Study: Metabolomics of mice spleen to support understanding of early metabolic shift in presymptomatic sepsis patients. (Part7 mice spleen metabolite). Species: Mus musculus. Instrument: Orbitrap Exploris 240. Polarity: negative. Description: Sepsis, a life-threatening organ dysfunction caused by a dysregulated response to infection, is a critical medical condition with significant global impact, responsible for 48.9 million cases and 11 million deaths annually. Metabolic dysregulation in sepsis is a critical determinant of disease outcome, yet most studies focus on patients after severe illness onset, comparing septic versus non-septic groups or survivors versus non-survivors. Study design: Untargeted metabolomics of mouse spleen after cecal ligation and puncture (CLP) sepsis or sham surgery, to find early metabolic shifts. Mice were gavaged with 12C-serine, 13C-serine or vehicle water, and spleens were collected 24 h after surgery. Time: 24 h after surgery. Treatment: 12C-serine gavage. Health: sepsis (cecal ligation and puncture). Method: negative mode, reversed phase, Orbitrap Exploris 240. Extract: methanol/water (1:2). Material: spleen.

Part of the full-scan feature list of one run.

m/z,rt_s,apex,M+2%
401.241,405,7.3e4,-
374.222,405,6.9e4,-
275.106,405,6.1e4,-
660.279,406,1.4e5,-
320.162,406,1.1e5,-
404.018,406,1.1e5,-
207.012,406,6.3e4,-
412.050,406,4.5e5,-
207.837,406,1.7e5,-
402.021,406,1.6e5,-
307.130,406,1.6e5,-
414.046,406,1.3e5,-
345.143,406,9.8e4,-
372.214,406,8.5e4,-
221.843,406,8.1e4,-
197.902,406,6.9e4,-
399.261,406,5.0e4,-
344.219,407,9.0e4,-
170.833,407,8.7e4,-
331.141,407,8.1e4,-
231.871,407,6.7e4,-
163.847,407,6.6e4,-
270.971,407,5.6e4,-
126.881,408,2.9e5,-
183.848,408,2.2e5,-
513.255,408,1.7e5,-
149.887,408,1.4e5,-
219.845,408,1.1e5,-
238.858,408,8.1e4,-
383.230,408,7.8e4,-
462.257,408,5.7e4,-
101.981,408,5.7e4,-
199.899,408,5.3e4,-
152.978,408,5.0e4,-
240.855,408,5.0e4,-
127.870,408,3.9e5,-
170.871,408,2.6e5,-
229.874,408,1.8e5,-
134.865,408,1.5e5,-
185.845,408,1.4e5,-
187.861,408,1.1e5,-
153.900,408,9.7e4,-
133.907,408,6.6e4,-
316.167,409,3.3e5,-
442.217,409,2.1e5,-
293.114,409,1.5e5,-
348.156,409,6.9e4,-
357.214,410,1.6e5,-
271.065,410,5.6e4,-
102.934,410,5.0e4,-
391.149,410,3.9e5,-
377.081,410,3.3e5,41
314.209,410,3.2e5,-
345.143,410,3.2e5,-
644.208,410,2.8e5,-
654.236,410,2.8e5,-
330.204,410,2.0e5,-
413.131,410,1.6e5,-
367.052,410,1.5e5,-
420.083,410,1.3e5,-
445.068,410,1.3e5,-
435.056,410,1.2e5,-
523.011,410,1.2e5,-
376.073,410,9.3e4,-
393.125,410,8.9e4,-
646.205,410,8.8e4,-
425.027,410,8.4e4,-
513.056,410,8.3e4,-
490.066,410,8.0e4,-
410.054,410,7.9e4,-
418.084,410,7.8e4,-
428.202,410,7.8e4,-
590.998,410,6.4e4,-
331.036,410,6.2e4,-
377.041,410,6.1e4,-
480.036,410,5.9e4,-
407.114,410,5.5e4,-
381.076,410,5.0e4,-
367.013,410,5.0e4,-
300.193,411,3.1e5,-
372.214,411,1.1e5,-
236.979,411,8.7e4,-
230.140,411,5.1e4,-
624.268,412,3.1e5,-
692.256,412,1.7e5,-
614.239,412,1.2e5,-
641.258,412,1.1e5,-
673.816,412,9.1e4,-
578.263,412,8.9e4,-
301.914,412,6.6e4,-
673.314,412,6.5e4,-
498.342,412,6.4e4,-
570.221,412,6.4e4,-
311.943,412,5.1e4,-
172.868,412,1.6e5,-
340.224,412,1.4e5,-
937.459,412,1.3e5,-
131.071,412,5.4e4,-
172.098,413,6.8e4,-
350.151,414,2.4e5,-
357.128,414,1.7e5,-
205.840,414,1.7e5,-
289.141,414,1.4e5,-
123.902,414,1.1e5,-
161.850,414,7.0e4,-
235.858,414,5.2e4,-
545.252,414,2.5e5,-
243.890,414,1.4e5,-
562.268,414,1.2e5,-
488.066,414,9.6e4,-
243.135,414,9.4e4,-
478.037,414,7.9e4,-
661.405,414,7.0e4,-
168.836,414,5.5e4,-
456.063,415,2.4e5,-
446.034,415,1.3e5,-
189.858,415,7.5e4,-
379.128,415,6.7e4,-
617.331,415,5.8e4,-
245.887,415,5.3e4,-
461.089,416,1.1e5,-
358.198,416,6.8e4,-
430.160,416,6.7e4,-
348.193,416,6.2e4,-
151.884,416,5.2e4,-
384.175,417,1.5e5,-
748.848,417,1.4e5,-
333.178,417,7.9e4,-
274.166,417,5.6e4,-
102.933,418,5.2e4,-
245.096,418,4.3e5,-
527.270,418,8.1e4,-
389.162,418,6.7e4,-
386.154,419,9.4e4,-
272.162,419,9.2e4,-
685.488,420,4.5e5,-
378.217,420,3.1e5,-
171.066,420,1.9e5,-
410.227,420,1.1e5,-
431.128,420,9.4e4,-
441.157,420,9.0e4,-
442.164,420,8.6e4,-
478.215,420,7.4e4,-
468.113,420,7.0e4,-
350.151,420,2.6e5,-
405.236,420,2.0e5,-
872.956,420,1.1e5,-
401.223,420,9.7e4,-
380.213,420,9.5e4,-
172.098,420,8.2e4,-
199.043,420,7.6e4,-
196.025,420,5.3e4,-
127.076,420,5.3e4,-
173.082,421,4.1e5,-
244.985,421,2.3e5,-
180.989,421,1.1e5,-
734.850,422,5.9e4,-
274.112,422,1.7e5,-
376.224,422,1.2e5,-
334.036,424,7.0e4,-
514.325,424,7.6e4,-
182.989,424,7.4e4,-
487.306,424,7.3e4,-
356.255,425,1.5e5,-
230.986,425,1.0e5,-
470.249,425,8.1e4,-
596.292,425,7.9e4,-
261.134,426,1.6e5,-
227.092,426,1.4e5,-
271.166,427,6.7e4,-
157.872,428,1.2e5,-
289.934,428,7.6e4,-
155.874,429,2.1e5,-
158.908,429,6.5e4,-
209.834,429,6.3e4,-
372.214,429,1.3e5,-
486.207,429,9.4e4,-
626.339,430,1.3e5,-
376.224,430,1.1e5,-
203.886,430,9.4e4,-
178.880,430,5.5e4,-
127.870,431,4.5e5,-
239.093,431,1.9e5,-
201.889,431,1.6e5,-
224.895,431,1.4e5,-
238.875,431,1.1e5,-
233.861,431,9.3e4,-
129.867,431,8.6e4,-
133.907,431,7.0e4,-
228.846,431,6.7e4,-
279.905,431,6.6e4,-
398.191,431,5.4e4,-
217.866,432,4.3e5,-
137.899,432,3.4e5,-
248.904,432,1.0e5,-
219.863,432,7.8e4,-
223.902,432,6.5e4,-
123.878,432,5.0e4,-
157.899,432,8.2e4,-
159.897,432,4.9e4,-
148.879,433,1.3e5,-
169.925,433,9.2e4,-
91.912,433,7.7e4,-
211.098,434,1.4e5,-
183.005,434,1.3e5,-
243.124,435,5.5e4,-
390.240,435,7.9e4,-
249.032,435,6.8e4,-
289.906,435,6.6e4,-
299.935,436,3.0e5,-
301.932,436,1.2e5,-
322.941,436,5.5e4,-
339.956,437,2.8e5,-
223.028,437,2.0e5,-
332.020,437,1.4e5,-
329.927,437,1.4e5,-
209.079,437,9.3e4,-
241.039,437,8.1e4,-
321.991,437,7.5e4,-
299.096,437,6.3e4,-
287.107,437,1.0e5,-
155.071,438,5.6e4,-
348.051,439,2.1e5,-
338.023,439,1.5e5,-
202.091,439,9.0e4,-
362.031,439,7.7e4,-
356.255,439,1.1e5,-
392.232,439,9.1e4,-
340.019,439,6.3e4,-
402.261,440,1.1e5,-
470.249,440,1.0e5,-
145.087,440,5.6e4,-
214.145,441,1.5e5,-
415.954,441,5.5e4,-
334.190,443,4.4e5,26
298.214,443,4.1e5,-
253.192,443,2.3e5,-
357.196,443,1.3e5,-
236.096,443,2.6e5,-
385.961,443,1.7e5,-
255.062,443,9.7e4,-
371.255,443,5.1e4,-
223.028,444,2.5e5,-
287.198,444,2.2e5,-
241.039,444,6.8e4,-
625.429,444,5.5e4,-
501.330,445,4.3e5,-
491.301,445,3.1e5,37
455.324,445,2.3e5,-
518.320,445,2.3e5,-
185.082,445,1.2e5,-
514.307,445,8.2e4,-
554.393,445,5.0e4,-
309.101,446,3.6e5,-
210.077,446,6.9e4,-
299.026,447,1.7e5,-
165.979,449,1.9e5,-
201.113,450,3.6e5,-
168.103,451,8.4e4,-
185.118,452,7.7e4,-
269.086,452,5.4e4,-
188.951,453,1.2e5,-
190.949,453,8.0e4,-
144.962,453,7.8e4,-
294.065,453,6.9e4,-
133.907,453,5.2e4,-
228.161,453,1.8e5,-
417.213,454,6.5e4,-
250.976,455,2.2e5,-
134.988,455,1.4e5,-
152.035,455,8.7e4,-
345.155,455,8.6e4,-
284.878,457,5.2e4,-
309.101,457,3.0e5,-
221.082,458,7.4e4,-
403.953,459,7.6e4,-
102.934,459,6.7e4,-
223.902,459,6.0e4,-
413.191,460,6.8e4,-
215.129,461,3.2e5,-
299.198,461,2.1e5,-
431.229,461,1.6e5,-
329.086,461,9.4e4,-
223.902,463,7.9e4,-
297.047,463,3.2e5,-
387.099,463,2.2e5,-
403.945,463,1.9e5,-
199.134,463,1.4e5,-
377.070,463,7.9e4,-
173.118,463,7.3e4,-
281.027,464,1.6e5,-
405.943,464,6.8e4,-
426.968,465,1.3e5,-
416.207,465,1.0e5,-
348.220,465,5.6e4,-
384.935,466,5.4e4,-
253.144,467,8.8e4,-
459.980,467,1.5e5,-
193.087,468,8.1e4,-
394.890,469,4.2e5,-
396.960,469,3.4e5,-
381.987,469,2.7e5,-
451.970,469,1.4e5,-
370.003,469,1.1e5,-
363.925,469,8.7e4,-
400.973,469,7.6e4,-
173.118,470,4.9e4,-
229.144,471,9.0e4,-
316.875,471,8.3e4,-
315.229,471,6.3e4,-
676.797,472,6.4e4,-
608.810,473,1.2e5,-
223.901,473,8.7e4,-
315.181,474,8.6e4,-
488.238,474,1.6e5,-
686.752,474,8.4e4,-
420.251,474,5.3e4,-
219.951,476,7.4e4,-
476.776,477,1.7e5,-
619.767,477,5.1e4,-
428.070,478,2.3e5,-
438.099,478,2.1e5,-
418.041,478,1.1e5,-
239.067,478,8.5e4,-
407.169,478,8.0e4,-
223.134,478,7.2e4,-
556.764,478,5.8e4,-
474.835,478,1.3e5,-
180.067,478,7.0e4,-
211.134,478,5.6e4,-
239.129,481,2.2e5,-
195.139,481,7.3e4,-
171.947,481,5.6e4,-
331.249,482,2.5e5,-
473.996,482,7.8e4,-
429.988,482,1.2e5,-
419.959,482,1.1e5,-
243.160,483,1.5e5,-
194.082,483,8.8e4,-
223.901,484,9.7e4,-
530.866,484,6.9e4,-
446.161,484,5.3e4,-
682.150,485,9.3e4,-
435.206,485,8.4e4,-
658.172,485,7.0e4,-
760.095,485,5.0e4,-
646.189,486,7.3e4,-
439.888,486,5.8e4,-
390.044,486,3.3e5,-
380.015,486,3.2e5,-
334.010,486,1.9e5,-
344.038,486,1.4e5,-
227.165,486,1.1e5,-
382.012,486,9.9e4,-
362.049,486,9.8e4,-
102.934,486,8.2e4,-
201.867,486,6.7e4,-
88.933,486,6.5e4,-
127.942,486,6.0e4,-
385.163,486,5.7e4,-
474.192,486,4.9e4,-
219.951,487,9.6e4,-
462.889,487,8.4e4,-
394.085,487,7.9e4,-
336.025,487,7.4e4,-
404.114,487,5.8e4,-
411.305,488,9.4e4,-
346.054,488,9.2e4,-
457.312,488,6.6e4,-
198.932,488,5.4e4,-
476.830,489,5.8e4,-
143.935,491,1.5e5,-
223.901,492,1.0e5,-
210.867,492,5.6e4,-
271.893,492,5.8e4,-
610.810,493,5.4e4,-
194.082,493,3.3e5,-
542.822,493,9.4e4,-
411.881,493,6.1e4,-
478.777,493,5.4e4,-
362.941,493,5.0e4,-
185.845,494,1.1e5,-
384.861,495,7.1e4,-
260.917,495,5.0e4,-
207.837,496,3.1e5,-
212.911,496,9.8e4,-
131.951,496,9.0e4,-
121.905,496,8.1e4,-
226.900,496,8.1e4,-
197.902,496,4.9e4,-
142.914,496,2.7e5,-
470.979,496,2.3e5,-
186.904,496,1.4e5,-
456.006,496,1.2e5,-
525.988,496,1.1e5,-
83.931,496,6.0e4,-
212.921,496,5.8e4,-
312.836,496,5.7e4,-
429.047,496,5.1e4,-
294.954,497,5.2e4,-
